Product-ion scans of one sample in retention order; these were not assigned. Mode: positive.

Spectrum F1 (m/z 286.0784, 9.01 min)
mz_values = [284.329, 284.292, 268.171, 267.267, 244.894, 228.118, 167.100, 155.186, 155.167, 97.111]
intensity_values = [68, 158, 65, 90, 80, 1000, 42, 24, 72, 75]

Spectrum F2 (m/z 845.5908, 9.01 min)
mz_values = [845.599, 844.050, 842.631, 680.803, 571.414, 534.064, 348.000, 335.025, 297.095, 229.128]
intensity_values = [1000, 134, 167, 125, 128, 145, 136, 186, 115, 136]

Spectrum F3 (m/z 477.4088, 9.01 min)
mz_values = [461.348, 433.072, 422.236, 392.968, 307.106, 282.147, 251.068, 228.122, 205.113, 98.984]
intensity_values = [188, 130, 162, 126, 122, 145, 164, 222, 212, 1000]

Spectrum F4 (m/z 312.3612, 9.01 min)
mz_values = [312.361, 310.348, 310.302, 268.170, 228.117, 205.194, 167.061, 148.106]
intensity_values = [1000, 99, 64, 48, 276, 79, 111, 93]

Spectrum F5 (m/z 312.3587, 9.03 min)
mz_values = [312.358, 282.148, 272.768, 248.888, 237.111, 228.125, 208.203, 195.139, 155.177]
intensity_values = [1000, 221, 137, 254, 241, 254, 211, 314, 214]

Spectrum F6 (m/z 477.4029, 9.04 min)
mz_values = [477.409, 475.408, 436.965, 416.933, 272.217, 261.939, 228.123, 206.137, 127.155, 98.983]
intensity_values = [210, 388, 208, 134, 166, 178, 157, 129, 169, 1000]

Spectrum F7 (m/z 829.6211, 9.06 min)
mz_values = [829.613, 827.632, 802.038, 686.518, 640.933, 640.449, 621.002, 620.917, 221.943, 185.140]
intensity_values = [1000, 153, 181, 169, 165, 191, 153, 171, 141, 175]

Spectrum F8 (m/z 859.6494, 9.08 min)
mz_values = [859.648, 827.526, 504.409, 378.300, 343.283, 319.260, 262.228, 261.222, 176.135, 163.117]
intensity_values = [621, 156, 173, 219, 169, 273, 200, 1000, 169, 171]

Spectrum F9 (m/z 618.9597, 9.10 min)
mz_values = [465.340, 291.215, 233.174, 175.132, 173.153, 117.090, 116.115, 115.111, 115.075, 101.097]
intensity_values = [177, 344, 519, 1000, 924, 948, 140, 880, 343, 325]

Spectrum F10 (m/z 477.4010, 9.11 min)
mz_values = [475.410, 474.998, 474.823, 439.913, 377.297, 351.258, 251.054, 207.171, 197.078, 98.986]
intensity_values = [127, 101, 164, 111, 101, 120, 225, 169, 130, 1000]

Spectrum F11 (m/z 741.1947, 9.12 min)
mz_values = [505.105, 503.107, 430.092, 415.038, 355.075, 301.061, 300.068, 299.058, 283.050, 281.052]
intensity_values = [589, 465, 397, 530, 560, 395, 514, 1000, 530, 732]

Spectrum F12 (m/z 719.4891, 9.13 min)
mz_values = [719.498, 717.157, 677.912, 640.951, 640.438, 515.186, 448.146, 285.118, 189.086, 163.096]
intensity_values = [1000, 118, 94, 108, 122, 87, 82, 96, 88, 82]

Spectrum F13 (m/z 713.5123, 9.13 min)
mz_values = [713.506, 711.834, 681.025, 640.956, 560.888, 549.312, 544.951, 158.125, 99.082, 97.065]
intensity_values = [1000, 145, 154, 178, 156, 192, 164, 159, 318, 201]

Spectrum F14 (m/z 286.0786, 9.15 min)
mz_values = [284.331, 284.296, 243.125, 228.793, 228.119, 227.918, 208.095, 90.977, 80.950]
intensity_values = [74, 58, 58, 23, 1000, 50, 45, 68, 123]

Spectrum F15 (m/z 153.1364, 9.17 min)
mz_values = [112.073, 112.040, 109.041]
intensity_values = [831, 1000, 868]

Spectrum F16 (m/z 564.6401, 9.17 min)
mz_values = [564.643, 562.628, 561.393, 310.348, 310.319, 298.343, 282.281, 228.118, 139.046, 90.978]
intensity_values = [1000, 345, 75, 111, 92, 122, 165, 169, 75, 91]

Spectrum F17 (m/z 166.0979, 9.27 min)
mz_values = [147.090, 124.090]
intensity_values = [189, 1000]

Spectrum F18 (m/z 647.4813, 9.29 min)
mz_values = [407.298, 291.214, 233.176, 176.136, 175.134, 174.157, 173.152, 117.091, 115.112, 99.080]
intensity_values = [158, 216, 594, 229, 494, 167, 648, 1000, 455, 161]

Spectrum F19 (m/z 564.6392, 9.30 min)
mz_values = [564.646, 563.086, 562.630, 357.992, 310.309, 299.325, 298.346, 228.122, 89.058, 82.945]
intensity_values = [1000, 85, 215, 126, 139, 99, 271, 176, 97, 84]

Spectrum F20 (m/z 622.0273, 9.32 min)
mz_values = [622.031, 619.433, 559.537, 455.984, 296.249, 289.939, 256.118, 249.925, 228.115, 203.972]
intensity_values = [1000, 143, 105, 108, 102, 150, 116, 105, 150, 94]

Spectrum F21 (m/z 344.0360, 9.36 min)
mz_values = [342.265, 302.824, 301.030, 229.137, 228.121, 225.129, 203.153]
intensity_values = [56, 127, 120, 166, 1000, 112, 166]

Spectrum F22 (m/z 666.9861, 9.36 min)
mz_values = [666.990, 665.452, 664.432, 495.282, 371.117, 289.238, 243.176, 174.154, 117.100, 115.110]
intensity_values = [819, 571, 576, 644, 531, 486, 1000, 576, 644, 525]

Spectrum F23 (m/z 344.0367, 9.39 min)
mz_values = [320.906, 286.112, 243.893, 228.119, 226.108, 139.047]
intensity_values = [224, 54, 179, 1000, 165, 287]

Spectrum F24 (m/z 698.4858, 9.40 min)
mz_values = [698.481, 696.001, 692.250, 676.601, 562.430, 523.026, 288.066, 228.141, 228.082, 115.110]
intensity_values = [1000, 144, 64, 50, 56, 48, 59, 51, 53, 67]

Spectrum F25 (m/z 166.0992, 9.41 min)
mz_values = [166.098, 149.071, 137.092, 125.107, 125.089, 124.086, 121.084, 80.947]
intensity_values = [1000, 166, 253, 200, 237, 310, 292, 161]

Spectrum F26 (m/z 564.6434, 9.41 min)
mz_values = [564.643, 562.634, 561.397, 490.171, 310.308, 300.282, 282.272, 278.015, 265.909, 246.816]
intensity_values = [1000, 556, 70, 72, 150, 79, 69, 91, 74, 75]

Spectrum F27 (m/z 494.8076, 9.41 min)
mz_values = [492.376, 471.914, 381.796, 316.793, 309.187, 242.218, 229.126, 228.118, 172.860, 166.101]
intensity_values = [455, 439, 389, 389, 405, 400, 1000, 711, 428, 439]

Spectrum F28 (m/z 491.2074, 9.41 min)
mz_values = [489.343, 313.093, 302.027, 288.073, 286.073, 280.983, 228.120, 183.214, 100.109, 98.982]
intensity_values = [211, 183, 183, 375, 732, 230, 1000, 202, 205, 347]

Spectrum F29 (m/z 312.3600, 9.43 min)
mz_values = [312.363, 310.342, 295.163, 295.044, 255.139, 253.067, 228.117]
intensity_values = [1000, 166, 93, 75, 79, 133, 229]

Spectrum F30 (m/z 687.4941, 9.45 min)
mz_values = [685.433, 347.275, 255.160, 243.175, 175.129, 174.159, 173.153, 159.138, 115.112, 81.028]
intensity_values = [958, 405, 297, 559, 281, 287, 884, 234, 1000, 263]

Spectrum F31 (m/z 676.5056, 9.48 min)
mz_values = [233.174, 231.195, 175.132, 173.157, 173.110, 173.075, 157.122, 117.092, 115.110, 115.077]
intensity_values = [627, 718, 866, 735, 255, 239, 241, 1000, 298, 293]

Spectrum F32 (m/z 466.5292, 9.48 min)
mz_values = [466.534, 464.299, 462.686, 424.256, 411.079, 263.011, 228.120]
intensity_values = [1000, 55, 55, 96, 78, 85, 217]

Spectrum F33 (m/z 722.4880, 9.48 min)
mz_values = [720.535, 663.454, 607.389, 552.334, 551.323, 537.315, 496.270, 495.265, 333.245, 228.120]
intensity_values = [274, 1000, 521, 247, 481, 181, 223, 428, 170, 340]

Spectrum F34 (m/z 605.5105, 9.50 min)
mz_values = [605.508, 551.635, 550.625, 549.609, 413.972, 360.246, 323.255, 309.321, 307.100, 228.116]
intensity_values = [1000, 50, 117, 71, 56, 50, 200, 58, 50, 110]

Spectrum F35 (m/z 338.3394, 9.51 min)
mz_values = [338.336, 319.295, 298.028, 296.338, 262.058, 260.044, 228.119, 205.990, 191.898, 164.039]
intensity_values = [1000, 181, 331, 447, 232, 225, 348, 252, 184, 218]

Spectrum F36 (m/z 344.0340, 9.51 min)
mz_values = [342.155, 327.203, 308.115, 304.134, 303.067, 229.179, 229.129, 228.119, 122.057]
intensity_values = [98, 46, 75, 55, 63, 113, 118, 1000, 110]

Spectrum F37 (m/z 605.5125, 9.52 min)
mz_values = [605.512, 603.479, 602.414, 550.624, 548.616, 402.276, 389.867, 323.256, 279.190, 229.130]
intensity_values = [1000, 116, 80, 346, 91, 50, 53, 230, 109, 76]

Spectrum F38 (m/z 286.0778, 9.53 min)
mz_values = [286.081, 284.323, 284.155, 229.127, 228.120, 217.887, 205.877, 194.858, 165.158, 76.040]
intensity_values = [70, 65, 56, 317, 1000, 96, 53, 90, 56, 77]

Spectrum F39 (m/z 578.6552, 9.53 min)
mz_values = [578.660, 576.381, 575.390, 522.590, 372.979, 341.317, 325.873, 298.343, 228.118, 159.041]
intensity_values = [1000, 34, 33, 31, 42, 40, 31, 48, 118, 43]

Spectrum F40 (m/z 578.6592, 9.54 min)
mz_values = [578.660, 576.491, 575.491, 511.269, 339.084, 331.205, 298.336, 228.124, 186.981, 81.035]
intensity_values = [1000, 50, 46, 45, 54, 42, 83, 41, 43, 43]

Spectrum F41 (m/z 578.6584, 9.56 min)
mz_values = [578.655, 564.544, 532.295, 363.231, 325.288, 313.129, 310.310, 282.072, 254.281, 236.146]
intensity_values = [1000, 52, 48, 42, 43, 45, 35, 44, 40, 57]

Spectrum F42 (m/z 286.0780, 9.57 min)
mz_values = [286.076, 284.125, 268.132, 265.085, 263.890, 240.154, 238.881, 228.159, 228.120, 211.111]
intensity_values = [149, 73, 109, 83, 44, 89, 70, 88, 1000, 81]

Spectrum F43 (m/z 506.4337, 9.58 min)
mz_values = [503.388, 488.263, 470.210, 448.396, 265.200, 226.808, 184.215, 183.208, 113.132, 82.989]
intensity_values = [337, 322, 284, 326, 689, 330, 545, 674, 1000, 265]

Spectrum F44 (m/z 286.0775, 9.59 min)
mz_values = [286.074, 261.901, 231.866, 229.062, 228.119, 158.873, 80.946]
intensity_values = [104, 55, 69, 23, 1000, 62, 100]

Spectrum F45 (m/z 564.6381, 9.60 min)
mz_values = [564.641, 562.624, 356.014, 349.074, 310.309, 299.304, 298.348, 282.274, 280.273, 202.136]
intensity_values = [1000, 499, 73, 84, 130, 87, 251, 84, 69, 86]

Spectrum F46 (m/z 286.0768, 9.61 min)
mz_values = [284.297, 269.150, 261.947, 261.891, 243.899, 230.855, 229.119, 228.155, 228.122, 210.115]
intensity_values = [124, 139, 145, 122, 250, 143, 151, 124, 1000, 114]

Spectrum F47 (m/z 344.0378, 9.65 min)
mz_values = [322.914, 304.977, 300.093, 228.122, 181.922]
intensity_values = [138, 117, 117, 1000, 103]

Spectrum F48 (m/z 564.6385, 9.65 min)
mz_values = [564.642, 562.629, 489.198, 312.360, 309.329, 298.354, 282.276, 280.269, 228.120, 136.070]
intensity_values = [1000, 849, 133, 108, 101, 225, 112, 101, 471, 105]

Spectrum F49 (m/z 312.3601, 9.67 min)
mz_values = [312.363, 270.271, 268.305, 268.077, 256.109, 229.120, 199.089, 161.098, 140.085, 114.978]
intensity_values = [1000, 135, 95, 101, 135, 116, 83, 159, 199, 137]

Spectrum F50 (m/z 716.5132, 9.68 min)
mz_values = [714.491, 243.182, 231.195, 214.157, 174.157, 173.152, 117.090, 115.111, 101.094, 81.031]
intensity_values = [103, 186, 360, 190, 132, 1000, 191, 200, 232, 101]

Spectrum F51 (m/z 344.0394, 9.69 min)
mz_values = [342.263, 268.239, 265.066, 258.935, 241.147, 230.032, 228.171, 228.120, 139.962, 120.098]
intensity_values = [174, 182, 277, 177, 208, 219, 261, 1000, 206, 174]

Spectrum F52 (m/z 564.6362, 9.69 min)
mz_values = [562.707, 562.628, 561.520, 547.563, 439.981, 322.013, 314.364, 298.348, 282.282, 228.121]
intensity_values = [166, 1000, 239, 131, 133, 164, 156, 149, 147, 305]

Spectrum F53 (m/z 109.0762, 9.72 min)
mz_values = [109.075, 98.509]
intensity_values = [1000, 455]

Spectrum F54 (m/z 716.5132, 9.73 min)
mz_values = [601.423, 311.226, 243.181, 233.184, 231.198, 185.136, 173.154, 117.090, 115.113, 101.094]
intensity_values = [187, 147, 142, 150, 191, 156, 1000, 355, 491, 260]

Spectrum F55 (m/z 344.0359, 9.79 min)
mz_values = [342.409, 342.271, 302.030, 288.148, 283.119, 280.912, 240.225, 228.119]
intensity_values = [157, 171, 191, 122, 115, 137, 155, 1000]

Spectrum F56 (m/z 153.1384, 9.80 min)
mz_values = [153.137, 153.099, 153.067]
intensity_values = [1000, 184, 190]

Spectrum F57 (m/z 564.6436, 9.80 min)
mz_values = [564.638, 562.620, 491.860, 425.332, 312.334, 298.217, 281.293, 228.120, 196.864, 122.938]
intensity_values = [1000, 779, 102, 92, 84, 103, 127, 96, 103, 91]

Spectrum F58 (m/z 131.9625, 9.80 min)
mz_values = [131.961, 121.966, 115.963, 112.018]
intensity_values = [517, 1000, 248, 375]

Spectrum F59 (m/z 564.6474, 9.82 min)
mz_values = [564.640, 562.622, 357.201, 338.366, 312.357, 311.314, 310.310, 300.346, 298.350, 228.121]
intensity_values = [1000, 887, 91, 108, 87, 103, 85, 86, 206, 258]

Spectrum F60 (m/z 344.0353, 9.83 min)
mz_values = [304.022, 303.145, 288.161, 286.079, 270.955, 229.123, 228.227, 228.119, 226.107, 129.001]
intensity_values = [102, 94, 116, 115, 61, 269, 26, 1000, 164, 97]

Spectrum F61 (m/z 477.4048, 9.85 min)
mz_values = [477.404, 475.369, 351.250, 351.038, 297.848, 228.125, 212.015, 211.992, 210.968, 98.984]
intensity_values = [164, 195, 164, 127, 154, 125, 154, 184, 174, 1000]

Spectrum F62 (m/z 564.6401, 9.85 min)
mz_values = [564.645, 562.623, 562.573, 547.415, 523.795, 419.310, 310.327, 292.071, 282.275, 140.070]
intensity_values = [1000, 703, 225, 122, 121, 123, 151, 104, 175, 129]

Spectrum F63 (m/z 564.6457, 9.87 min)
mz_values = [564.639, 562.855, 562.621, 350.216, 331.849, 310.310, 298.343, 282.277, 228.128, 133.084]
intensity_values = [1000, 82, 230, 76, 96, 74, 124, 102, 81, 76]

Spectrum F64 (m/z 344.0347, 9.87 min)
mz_values = [342.156, 305.201, 304.122, 295.894, 282.107, 269.151, 260.819, 230.073, 229.129, 228.119]
intensity_values = [112, 70, 61, 130, 63, 95, 84, 125, 162, 1000]

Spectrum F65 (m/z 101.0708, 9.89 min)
mz_values = [101.090, 101.071]
intensity_values = [141, 1000]

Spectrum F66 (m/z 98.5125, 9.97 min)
mz_values = [97.008, 96.971, 88.004, 87.005, 78.997]
intensity_values = [923, 530, 1000, 798, 311]

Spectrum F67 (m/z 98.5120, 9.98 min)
mz_values = [97.003, 96.010, 90.948, 90.009, 88.005, 87.003, 86.004, 82.999, 78.999, 77.996]
intensity_values = [503, 333, 194, 264, 361, 1000, 327, 300, 173, 382]

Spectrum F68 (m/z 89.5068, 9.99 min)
mz_values = [88.007, 87.004, 82.996, 77.999, 77.966, 77.000]
intensity_values = [69, 1000, 241, 364, 43, 62]

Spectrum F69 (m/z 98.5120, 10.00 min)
mz_values = [97.007, 95.030, 95.013, 90.008, 89.008, 88.968, 87.004, 84.063, 83.998, 77.998]
intensity_values = [245, 106, 107, 203, 163, 117, 1000, 37, 264, 267]

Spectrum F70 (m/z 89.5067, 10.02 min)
mz_values = [87.004, 83.997, 82.996, 81.936, 77.998, 77.003]
intensity_values = [1000, 61, 132, 33, 570, 64]

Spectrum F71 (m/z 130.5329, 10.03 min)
mz_values = [121.965, 120.964, 119.012, 118.966, 113.963, 113.941, 113.060, 111.037, 111.018, 110.023]
intensity_values = [345, 468, 458, 635, 365, 291, 670, 488, 1000, 330]

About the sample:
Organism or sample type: Homo sapiens
Mass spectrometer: maXis
Preparation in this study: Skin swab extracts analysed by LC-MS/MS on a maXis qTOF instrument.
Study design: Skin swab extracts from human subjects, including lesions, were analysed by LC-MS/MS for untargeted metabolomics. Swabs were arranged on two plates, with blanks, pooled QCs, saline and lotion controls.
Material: skin swab extract
Study: skin swabs
